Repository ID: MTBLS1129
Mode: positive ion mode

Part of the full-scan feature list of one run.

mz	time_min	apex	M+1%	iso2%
263.198	7.58	6.1e3	-	-
713.443	7.58	6.1e3	-	-
231.173	7.58	6.0e3	-	-
243.213	7.58	5.7e3	-	-
552.327	7.58	5.3e3	-	-
241.194	7.58	5.3e3	-	-
143.084	7.58	5.0e3	-	-
118.064	7.59	3.1e4	-	-
207.136	7.59	3.0e4	14	-
359.165	7.59	2.5e4	-	-
465.233	7.59	2.3e4	-	-
245.227	7.59	1.7e4	-	-
131.084	7.59	1.5e4	-	-
171.117	7.59	1.4e4	-	-
185.130	7.59	1.2e4	-	-
135.116	7.59	1.0e4	-	-
199.148	7.59	9.6e3	-	-
175.147	7.59	9.3e3	-	-
189.125	7.59	9.1e3	-	-
609.486	7.59	8.7e3	-	-
91.054	7.59	8.6e3	-	-
105.068	7.59	7.9e3	-	-
346.272	7.59	7.7e3	-	-
506.492	7.59	7.3e3	33	-
151.146	7.59	7.1e3	-	-
149.096	7.59	6.9e3	-	-
411.179	7.59	6.8e3	27	-
167.105	7.59	6.8e3	-	-
119.084	7.59	6.7e3	-	-
117.069	7.59	6.6e3	-	-
173.132	7.59	6.5e3	-	-
831.563	7.59	6.2e3	-	-
213.164	7.59	5.3e3	-	-
157.101	7.59	5.3e3	-	-
187.148	7.59	4.9e3	-	-
548.405	7.59	4.9e3	-	-
828.550	7.59	3.8e4	41	-
766.569	7.59	2.1e4	25	-
669.416	7.59	1.9e4	-	-
605.548	7.59	1.5e4	44	-
675.432	7.59	1.2e4	41	-
627.532	7.59	1.1e4	43	-
603.532	7.59	1.0e4	42	-
177.163	7.59	1.0e4	-	-
816.579	7.59	8.7e3	31	-
343.787	7.59	8.4e3	-	-
163.148	7.59	8.3e3	-	-
755.373	7.59	7.8e3	49	-
271.282	7.59	7.0e3	-	-
510.314	7.59	7.0e3	-	-
725.830	7.59	6.6e3	-	-
358.276	7.59	5.3e3	-	-
547.482	7.59	5.1e3	-	-
358.166	7.59	5.1e3	-	-
779.536	7.60	1.7e4	-	-
782.850	7.60	7.8e3	-	-
740.554	7.60	5.8e3	-	-
793.549	7.60	5.7e3	-	-
502.328	7.60	2.6e4	26	12
417.198	7.60	9.4e3	23	-
715.390	7.61	2.6e4	41	-
703.844	7.61	5.0e3	-	-
282.277	7.61	3.7e4	17	-
313.272	7.61	2.5e4	20	-
425.286	7.62	1.7e4	-	-
237.219	7.62	1.6e4	18	-
544.375	7.63	1.5e4	26	-
123.090	7.63	5.2e3	-	-
165.988	7.65	6.3e3	-	-
229.142	7.65	5.3e3	-	-
387.181	7.66	3.8e4	22	34
369.209	7.66	2.7e4	-	-
313.255	7.66	2.1e4	-	-
385.180	7.66	7.6e3	-	-
247.167	7.66	6.4e3	-	-
552.403	7.67	6.8e3	-	-
506.361	7.67	1.8e4	26	-
343.287	7.68	2.2e4	38	-
574.383	7.68	1.2e4	28	-
621.438	7.68	1.1e4	-	-
437.194	7.68	9.1e3	-	-
610.419	7.68	8.4e3	32	-
259.242	7.68	8.2e3	-	-
588.440	7.68	8.1e3	36	-
830.560	7.68	3.8e4	31	-
341.305	7.68	2.7e4	23	-
443.251	7.68	2.4e4	-	-
546.485	7.68	2.3e4	35	-
835.662	7.68	1.7e4	47	-
361.234	7.68	1.6e4	-	-
746.591	7.68	1.5e4	37	-
147.117	7.68	1.4e4	-	-
742.534	7.68	1.3e4	-	-
614.451	7.68	1.2e4	34	-
724.514	7.68	1.0e4	-	-
546.359	7.68	9.8e3	-	-
401.284	7.68	9.1e3	24	99
341.164	7.68	8.3e3	-	-
360.221	7.68	8.0e3	-	-
813.680	7.68	7.8e3	51	-
320.199	7.68	7.1e3	-	-
109.101	7.68	6.2e3	-	-
406.263	7.68	5.7e3	-	-
123.116	7.68	5.4e3	-	-
528.339	7.68	5.2e3	-	-
465.234	7.69	4.6e4	-	-
788.615	7.69	4.0e4	39	-
705.581	7.69	2.6e4	-	-
175.147	7.69	2.0e4	14	-
184.072	7.69	1.8e4	-	-
161.132	7.69	1.8e4	-	-
189.164	7.69	1.7e4	14	-
854.561	7.69	1.6e4	40	-
193.158	7.69	1.5e4	-	-
149.132	7.69	1.3e4	-	-
344.241	7.69	1.3e4	-	-
163.148	7.69	1.2e4	14	-
221.227	7.69	1.2e4	-	-
263.530	7.69	1.2e4	-	-
133.100	7.69	1.2e4	-	-
179.141	7.69	1.1e4	-	-
543.476	7.69	9.8e3	37	-
518.320	7.69	9.8e3	24	-
245.388	7.69	9.5e3	-	-
447.248	7.69	9.2e3	-	-
461.192	7.69	9.1e3	-	-
723.494	7.69	8.9e3	-	-
135.116	7.69	8.1e3	-	-
341.159	7.69	8.0e3	-	-
119.084	7.69	7.9e3	-	-
165.126	7.69	7.7e3	-	-
303.218	7.69	7.0e3	-	-
770.607	7.69	7.0e3	-	-
91.054	7.69	6.7e3	-	-
121.100	7.69	6.7e3	-	-
856.574	7.69	6.2e3	29	-
820.521	7.69	5.8e3	53	-
721.468	7.69	5.6e3	-	-
561.491	7.69	5.4e3	41	-
181.158	7.69	5.4e3	-	-
582.364	7.69	5.3e3	-	-
941.604	7.69	5.2e3	66	-
95.085	7.69	5.1e3	-	-
388.288	7.69	5.0e3	-	-
768.573	7.69	4.5e4	34	-
725.830	7.69	3.0e4	8	-
732.551	7.69	2.9e4	23	-
782.850	7.69	2.8e4	-	-
335.165	7.69	2.6e4	19	-
583.323	7.69	2.5e4	27	-
794.573	7.69	2.0e4	-	-
802.535	7.69	2.0e4	35	-
790.558	7.69	1.7e4	36	-
730.536	7.69	1.7e4	16	-
393.198	7.69	1.6e4	19	-
565.312	7.69	1.5e4	30	-
728.521	7.69	1.5e4	33	-
816.581	7.69	1.4e4	28	-
707.376	7.69	1.4e4	35	38
469.232	7.69	1.3e4	20	-
207.174	7.69	1.3e4	16	-
744.588	7.69	1.2e4	44	-
793.548	7.69	1.2e4	-	-
792.584	7.69	1.0e4	-	-
105.069	7.69	9.2e3	-	-
780.832	7.69	7.7e3	-	-
536.369	7.69	7.6e3	-	-
407.255	7.69	6.4e3	-	-
818.593	7.69	6.3e3	-	-
711.541	7.69	6.1e3	-	-
858.592	7.69	5.5e3	-	-
700.487	7.69	5.4e3	-	-
766.568	7.70	3.6e4	31	-
850.551	7.70	2.1e4	33	13
666.481	7.70	1.9e4	33	-
764.541	7.70	9.1e3	36	-
438.297	7.70	6.7e3	-	-
814.567	7.70	6.3e3	-	-
741.532	7.70	1.6e4	-	-
848.538	7.70	1.4e4	32	-
742.543	7.70	1.4e4	45	-
639.390	7.70	1.2e4	36	47
740.555	7.70	1.1e4	-	-
796.513	7.70	8.7e3	44	-
600.396	7.70	7.6e3	-	-
822.524	7.70	6.6e3	35	-
876.565	7.71	7.5e3	43	-
867.540	7.71	5.9e3	-	-
623.314	7.72	3.9e4	26	-
406.267	7.72	5.0e3	-	-
537.339	7.73	2.4e4	28	-
353.264	7.73	1.0e4	-	-
645.297	7.73	8.6e3	32	-
354.280	7.73	6.2e3	22	-
415.234	7.74	6.5e3	-	-
466.326	7.77	5.0e3	-	-
369.337	7.78	6.4e3	27	-
554.317	7.79	8.3e3	23	-
210.127	7.79	9.4e3	14	-
492.345	7.79	8.7e3	-	-
